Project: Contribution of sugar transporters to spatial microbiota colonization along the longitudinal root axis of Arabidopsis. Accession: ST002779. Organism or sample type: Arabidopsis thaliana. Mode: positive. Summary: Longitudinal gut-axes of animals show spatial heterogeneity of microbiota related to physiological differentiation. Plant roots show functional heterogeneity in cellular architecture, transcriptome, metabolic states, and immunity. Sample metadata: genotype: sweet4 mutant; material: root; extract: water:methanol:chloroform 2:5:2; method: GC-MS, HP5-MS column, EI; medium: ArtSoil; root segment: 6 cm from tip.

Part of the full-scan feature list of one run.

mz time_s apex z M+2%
190.0 1361 1.6e3 - -
297.0 1362 1.5e3 - -
86.9 1363 1.7e3 - -
234.0 1364 1.5e3 - -
203.0 1365 1.6e3 - -
169.0 1365 3.8e3 - -
271.1 1365 3.1e3 1 -
243.1 1365 2.9e3 - -
319.1 1365 1.5e3 - -
266.0 1365 1.5e3 - -
361.2 1365 9.8e3 1 18
264.0 1365 4.5e3 - -
450.2 1365 1.7e3 1 -
156.9 1365 1.8e3 - -
431.1 1372 3.9e3 1 17
400.9 1372 2.2e3 1 -
429.1 1373 1.2e4 1 -
295.1 1373 6.2e3 1 24
503.1 1373 5.3e3 1 29
403.0 1373 1.8e3 - -
370.1 1373 1.6e3 - -
398.9 1373 1.4e3 - -
415.0 1373 2.4e3 - -
211.0 1373 1.6e3 - -
279.0 1373 1.5e3 - -
369.1 1373 3.6e3 - -
328.0 1373 2.3e3 - -
488.1 1382 2.5e3 - -
487.2 1383 5.5e3 - -
323.1 1383 1.7e3 - -
482.4 1388 1.9e3 1 -
297.1 1392 1.1e4 1 -
231.0 1393 1.6e3 - -
232.1 1393 5.3e3 1 -
239.2 1395 1.5e3 - -
66.1 1399 4.2e3 - -
93.0 1399 3.2e3 - -
107.1 1399 4.3e3 - -
163.0 1399 4.2e3 - -
146.0 1399 2.2e3 - -
